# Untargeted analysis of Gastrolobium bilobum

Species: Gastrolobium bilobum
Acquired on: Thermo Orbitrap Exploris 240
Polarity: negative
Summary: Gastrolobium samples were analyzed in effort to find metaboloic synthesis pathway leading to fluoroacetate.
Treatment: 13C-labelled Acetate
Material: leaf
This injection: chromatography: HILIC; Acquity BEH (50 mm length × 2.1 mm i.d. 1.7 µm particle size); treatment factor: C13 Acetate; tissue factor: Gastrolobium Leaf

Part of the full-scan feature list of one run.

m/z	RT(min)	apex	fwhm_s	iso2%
88.004	1.62	5.8e4	3	-
230.941	1.62	4.9e4	7	-
146.966	1.62	3.0e5	6	-
197.067	1.62	2.8e5	2	-
224.803	1.62	1.3e5	8	-
185.947	1.62	1.1e5	5	-
195.906	1.62	9.9e4	2	-
145.924	1.62	7.7e4	3	-
163.986	1.62	6.5e4	3	-
240.871	1.62	6.2e4	8	-
471.110	1.62	5.7e4	1	-
225.062	1.62	5.0e4	4	-
116.929	1.62	4.2e5	6	-
299.919	1.62	1.6e5	5	-
469.112	1.62	1.4e5	1	-
496.130	1.62	1.3e5	1	-
143.952	1.62	7.7e4	6	-
98.907	1.62	6.6e4	2	-
510.147	1.62	6.4e4	1	-
269.055	1.62	5.7e4	1	-
227.004	1.62	5.5e4	2	-
176.826	1.62	4.9e4	3	-
194.906	1.63	4.5e5	3	-
318.980	1.63	1.3e5	4	-
493.156	1.63	1.3e5	1	-
296.981	1.63	1.3e5	7	-
479.141	1.63	1.0e5	1	-
203.937	1.63	8.1e4	7	-
180.973	1.63	6.5e4	2	-
238.870	1.63	5.9e4	2	-
191.056	1.63	5.1e4	3	-
129.936	1.63	1.4e5	2	-
483.127	1.63	1.2e5	1	-
248.960	1.63	8.0e4	2	-
129.976	1.63	5.6e4	4	-
235.953	1.63	5.0e4	4	-
100.934	1.63	5.7e5	3	-
330.047	1.63	5.6e5	3	-
233.930	1.63	4.5e5	7	-
174.829	1.63	1.6e5	4	-
249.942	1.63	1.2e5	5	-
68.002	1.63	1.1e5	2	-
68.996	1.63	1.1e5	2	-
194.989	1.63	6.6e4	10	-
239.903	1.63	6.6e4	7	-
174.956	1.63	5.6e4	2	-
142.945	1.63	5.2e4	7	-
210.969	1.63	4.9e4	4	-
170.833	1.63	5.4e5	5	-
172.830	1.63	3.0e5	4	-
118.993	1.63	2.4e5	17	-
177.903	1.63	1.7e5	4	-
185.022	1.63	1.6e5	4	-
208.935	1.63	1.2e5	3	-
300.094	1.63	1.1e5	1	-
66.010	1.63	1.0e5	4	-
255.927	1.63	8.0e4	3	-
316.874	1.63	7.4e4	3	-
210.931	1.63	7.2e4	2	-
236.953	1.63	6.7e4	1	-
394.891	1.63	5.6e4	4	-
89.024	1.63	4.8e5	9	-
273.075	1.63	4.1e5	1	-
168.836	1.63	3.8e5	4	-
283.104	1.63	2.5e5	1	-
275.072	1.63	1.2e5	1	-
285.908	1.63	1.2e5	4	-
190.022	1.63	1.2e5	1	-
144.977	1.63	1.1e5	6	-
223.909	1.63	1.0e5	5	-
244.985	1.63	9.3e4	13	-
180.900	1.64	3.7e5	10	-
138.860	1.64	1.9e5	5	-
127.026	1.64	1.9e5	1	-
102.957	1.64	1.3e5	3	-
159.879	1.64	9.7e4	1	-
134.047	1.64	5.8e4	3	-
170.871	1.64	5.6e5	8	-
172.868	1.64	3.5e5	8	-
215.877	1.64	2.4e5	2	-
357.880	1.64	1.7e5	1	-
173.829	1.64	1.7e5	2	-
275.880	1.64	9.9e4	6	-
321.903	1.64	9.5e4	1	-
128.878	1.64	9.4e4	1	-
190.842	1.64	7.9e4	2	-
174.865	1.64	7.1e4	4	-
265.886	1.64	2.4e5	1	-
192.900	1.64	1.8e5	1	-
269.844	1.64	1.7e5	1	-
359.877	1.64	1.4e5	1	-
319.827	1.64	1.4e5	1	-
215.140	1.64	1.4e5	1	-
295.874	1.64	1.1e5	1	-
259.897	1.64	9.0e4	1	-
183.992	1.64	2.5e5	16	-
182.871	1.65	5.4e5	2	-
184.868	1.65	3.5e5	2	-
445.675	1.65	5.5e5	1	-
217.866	1.65	5.3e5	1	-
440.662	1.65	3.9e5	1	-
218.965	1.65	2.4e5	1	-
127.870	1.65	2.2e5	1	-
220.962	1.65	1.1e5	1	-
163.847	1.65	6.0e5	1	-
161.850	1.65	5.4e5	1	-
203.844	1.65	5.3e5	2	-
125.873	1.65	4.2e5	1	-
211.831	1.65	3.2e5	1	-
177.845	1.65	2.1e5	1	-
94.925	1.65	4.9e5	2	-
183.835	1.65	4.9e5	1	-
70.946	1.65	2.8e5	1	-
223.900	1.65	2.4e5	1	-
221.903	1.66	5.6e5	2	-
72.943	1.66	3.0e5	1	-
119.908	1.66	1.8e5	1	-
142.973	1.66	2.7e5	1	-
136.892	1.66	2.7e5	1	-
156.866	1.67	4.9e5	1	-
151.874	1.67	4.3e5	1	-
220.854	1.67	4.3e5	1	-
199.789	1.67	3.3e5	2	-
196.877	1.67	3.3e5	1	-
178.834	1.67	2.9e5	1	-
134.895	1.67	5.8e5	2	-
223.840	1.67	4.2e5	1	-
170.848	1.67	4.2e5	1	-
191.817	1.67	3.9e5	1	-
184.877	1.67	3.3e5	1	-
222.850	1.67	3.6e5	1	-
161.843	1.67	5.0e5	2	-
110.899	1.68	4.8e5	1	-
227.060	1.68	4.2e5	2	-
136.863	1.68	4.3e5	1	-
120.032	1.68	2.3e5	1	-
287.044	1.69	1.6e5	1	-
371.005	1.69	5.7e4	1	-
759.669	1.69	7.4e4	1	-
464.805	1.70	5.7e5	2	41
716.688	1.70	7.4e4	2	-
717.688	1.70	7.0e4	1	-
843.630	1.70	6.2e4	1	-
758.669	1.70	5.6e4	1	-
885.611	1.70	5.3e4	1	-
800.651	1.70	5.1e4	1	-
298.880	1.70	4.0e5	2	-
801.650	1.70	8.1e4	2	-
718.688	1.70	7.2e4	1	-
548.766	1.70	3.7e5	2	37
802.648	1.70	7.6e4	2	-
632.728	1.70	1.6e5	2	-
634.726	1.71	6.9e4	2	-
844.629	1.71	5.1e4	1	-
223.798	1.72	1.0e5	1	-
98.907	1.72	1.0e5	1	-
479.141	1.72	9.4e4	1	-
370.815	1.72	1.1e5	1	-
448.831	1.72	1.1e5	1	-
532.793	1.72	7.1e4	2	-
221.801	1.72	6.1e4	1	-
540.736	1.72	5.1e4	1	-
61.988	1.72	4.1e5	2	-
242.078	1.72	1.2e5	1	-
288.084	1.72	1.2e5	1	-
288.851	1.72	7.1e4	1	-
442.813	1.72	6.8e4	2	-
280.908	1.72	2.6e5	4	-
462.165	1.72	1.6e5	1	-
150.042	1.72	7.4e4	3	-
438.802	1.72	5.2e4	1	-
286.854	1.73	1.1e5	1	-
446.191	1.73	9.7e4	1	-
354.841	1.73	7.4e4	2	-
364.870	1.73	2.0e5	3	-
358.851	1.73	1.1e5	4	-
195.051	1.73	8.6e4	2	-
270.880	1.73	8.2e4	3	-
149.046	1.73	5.8e4	6	-
89.024	1.73	4.9e5	1	-
132.992	1.73	2.5e5	6	-
101.934	1.73	6.3e4	4	-
227.054	1.73	5.8e4	2	-
332.849	1.73	5.0e4	4	-
156.067	1.74	7.8e4	1	-
204.030	1.74	4.8e5	1	-
203.022	1.74	2.1e5	1	-
249.095	1.74	1.3e5	1	-
170.871	1.74	1.3e5	3	-
272.018	1.74	7.2e4	1	-
145.924	1.74	6.1e4	6	-
133.051	1.74	2.8e5	2	-
239.067	1.74	9.1e4	1	-
315.893	1.74	5.6e4	2	-
269.055	1.74	4.7e5	1	39
233.078	1.74	3.4e5	1	-
116.929	1.74	2.2e5	2	-
279.083	1.74	1.1e5	1	-
347.071	1.74	8.4e4	1	-
158.046	1.74	5.6e4	4	-
144.923	1.75	5.0e5	5	-
243.062	1.75	5.0e5	1	-
100.934	1.75	4.9e5	2	-
218.031	1.75	2.2e5	2	-
421.135	1.75	1.9e5	1	-
229.937	1.75	1.4e5	1	-
296.073	1.75	1.3e5	1	-
185.022	1.75	9.8e4	3	-
151.061	1.75	7.7e4	1	-
165.023	1.75	7.5e4	2	-
143.046	1.75	6.9e4	1	-
276.018	1.75	6.3e4	1	-
162.839	1.75	1.2e5	3	-
160.842	1.75	1.1e5	3	-
197.067	1.75	1.1e5	1	-
411.106	1.75	9.5e4	1	-
432.857	1.75	8.2e4	4	-
189.035	1.75	4.9e4	1	-
89.024	1.75	5.1e5	1	-
187.038	1.75	1.2e5	1	-
68.996	1.75	1.6e5	3	-
196.947	1.75	1.4e5	5	-
172.868	1.75	9.3e4	4	-
274.890	1.75	7.6e4	6	-
327.109	1.75	5.1e4	1	-
142.051	1.75	2.1e5	1	-
338.867	1.75	8.3e4	4	-
442.812	1.75	5.2e4	1	-
371.098	1.76	1.2e5	1	-
232.764	1.76	5.1e4	1	-
296.981	1.76	1.4e5	8	-
416.883	1.76	9.0e4	5	-
185.093	1.76	8.6e4	1	-
254.906	1.76	8.3e4	4	-
182.897	1.76	6.2e4	3	-
136.910	1.76	5.3e4	6	-
235.926	1.76	2.7e5	15	-
102.957	1.76	1.8e5	6	-
426.839	1.76	1.0e5	4	-
348.896	1.77	1.9e5	4	-
342.877	1.77	1.7e5	6	-
80.002	1.77	5.6e4	2	-
264.934	1.77	3.2e5	6	-
341.088	1.77	1.3e5	1	-
104.954	1.77	7.3e4	6	-
500.845	1.77	5.2e4	2	-
182.978	1.77	6.7e4	6	-
192.841	1.77	5.7e4	4	-
210.983	1.78	6.4e4	12	-
196.994	1.78	6.3e4	5	-
134.047	1.78	5.8e4	11	-
89.024	1.78	6.0e5	1	-
234.832	1.78	1.1e5	19	-
318.061	1.78	6.7e4	1	-
184.984	1.78	5.0e4	8	-
165.059	1.78	8.9e4	1	-
329.088	1.78	8.2e4	1	-
418.059	1.78	6.4e4	1	-
163.052	1.78	5.8e4	1	-
286.912	1.78	5.0e4	3	-
251.020	1.78	4.9e4	4	-
287.101	1.78	4.9e4	1	-
117.929	1.78	4.9e4	3	-
282.084	1.79	4.4e5	1	-
161.046	1.79	1.5e5	2	-
350.072	1.79	1.3e5	1	-
167.066	1.79	9.7e4	1	-
145.051	1.79	9.0e4	1	-
434.033	1.79	5.7e4	1	-
188.942	1.79	5.0e4	1	-
187.942	1.79	3.4e5	1	-
229.937	1.79	1.8e5	1	-
226.996	1.79	1.3e5	2	-
276.018	1.79	1.2e5	1	-
356.099	1.79	9.4e4	1	-
227.059	1.79	7.6e4	6	-
223.909	1.79	7.1e4	9	-
202.074	1.79	5.2e4	1	-
305.012	1.79	5.1e4	1	-
175.061	1.79	5.0e4	1	-
142.982	1.79	2.4e5	5	-
220.960	1.79	1.1e5	6	-
126.905	1.79	7.9e4	6	-
273.891	1.79	7.9e4	3	-
177.903	1.79	6.5e4	7	-
210.931	1.79	1.4e5	4	-
174.954	1.79	1.2e5	5	-
160.062	1.79	1.2e5	1	-
265.054	1.79	6.4e4	1	-
187.038	1.80	3.5e5	1	-
197.067	1.80	2.9e5	1	-
208.935	1.80	2.9e5	8	-
189.035	1.80	1.1e5	1	-
187.098	1.80	9.9e4	2	-
371.099	1.80	9.6e4	1	-
389.112	1.80	9.4e4	1	-
243.000	1.80	7.2e4	3	-
484.871	1.80	5.8e4	3	-
93.008	1.80	4.7e5	1	-
118.993	1.80	3.8e5	1	-
146.966	1.80	3.1e5	4	-
151.061	1.80	2.7e5	1	-
194.906	1.80	2.2e5	6	-
180.900	1.80	1.6e5	6	-
235.954	1.80	1.0e5	3	-
391.125	1.80	5.4e4	1	-
195.906	1.80	5.2e4	4	-
119.947	1.80	4.9e4	6	-
93.021	1.80	1.4e5	3	-
245.984	1.80	7.8e4	8	-
248.887	1.80	6.9e4	4	-
112.015	1.80	5.8e4	14	-
184.916	1.80	5.0e4	10	-
322.893	1.80	5.0e4	4	-
443.120	1.81	1.8e5	1	-
410.865	1.81	1.7e5	5	-
260.063	1.81	9.9e4	1	-
384.073	1.81	9.4e4	2	-
478.852	1.81	8.4e4	3	-
220.083	1.81	4.8e5	1	11
119.035	1.81	2.7e5	1	-
116.929	1.81	2.3e5	9	-
155.874	1.81	2.2e5	2	-
234.761	1.81	5.1e4	1	-
334.076	1.81	5.8e5	1	12
93.008	1.81	5.0e5	1	-
241.047	1.81	2.6e5	1	-
533.151	1.81	2.2e5	1	-
523.123	1.81	1.1e5	1	-
310.115	1.81	7.6e4	1	-
550.142	1.81	7.1e4	1	-
232.764	1.81	5.7e4	1	-
525.121	1.81	4.8e4	1	-
68.996	1.81	1.9e5	4	-
435.091	1.82	2.2e5	1	-
330.120	1.82	1.9e5	1	-
503.079	1.82	9.7e4	1	-
191.020	1.82	1.0e5	7	-
366.096	1.82	7.4e4	1	-
200.953	1.82	6.1e4	9	-
230.998	1.82	5.5e4	4	-
356.073	1.82	1.7e5	1	-
163.061	1.82	8.6e4	2	-
219.963	1.82	6.8e4	8	-
288.085	1.83	2.5e5	1	-
351.056	1.83	8.6e4	1	-
174.017	1.83	7.4e4	1	-
210.969	1.83	6.9e4	5	-
129.019	1.83	2.5e5	1	-
283.068	1.83	1.5e5	1	-
160.007	1.83	1.3e5	1	-
337.051	1.83	5.7e4	1	-
481.096	1.83	2.8e5	2	-
182.046	1.83	1.8e5	1	-
367.065	1.83	8.4e4	1	-
208.986	1.83	6.3e4	7	-
305.013	1.83	5.1e4	2	-
188.056	1.83	1.4e5	2	-
173.958	1.83	7.2e4	6	-
176.949	1.83	5.5e4	3	-
299.077	1.84	2.5e5	1	-
68.996	1.84	2.3e5	4	-
155.010	1.84	2.1e5	1	-
335.054	1.84	1.6e5	2	-
87.009	1.84	9.5e4	10	-
549.084	1.84	8.2e4	1	-
289.060	1.84	1.4e5	1	-
258.075	1.84	1.0e5	1	-
173.009	1.84	9.6e4	3	-
268.104	1.84	5.1e4	1	-
330.104	1.84	1.8e5	1	-
362.073	1.84	7.8e4	2	-
174.077	1.84	7.0e4	1	-
291.057	1.84	5.0e4	1	-
262.976	1.84	4.9e4	9	-
355.103	1.84	3.7e5	1	-
303.085	1.84	2.9e5	1	-
381.101	1.84	2.5e5	1	-
423.091	1.84	1.0e5	1	-
202.074	1.84	7.8e4	4	-
316.079	1.84	7.3e4	1	-
222.098	1.84	6.4e4	1	-
410.094	1.84	5.1e4	1	-
342.105	1.85	2.4e5	1	-
98.972	1.85	2.3e5	10	-
286.951	1.85	8.9e4	6	-
305.082	1.85	8.4e4	1	-
332.077	1.85	7.5e4	1	-
344.112	1.85	7.5e4	1	-
325.093	1.85	3.9e5	1	-
269.088	1.85	1.1e5	1	-
331.080	1.85	8.7e4	1	-
232.925	1.85	8.6e4	3	-
409.096	1.85	6.7e4	1	-
259.059	1.85	5.5e4	1	-
144.977	1.85	3.2e5	10	-
329.088	1.85	2.9e5	1	-
375.093	1.85	2.2e5	1	-
341.109	1.85	1.5e5	1	-
371.098	1.85	7.8e4	1	-
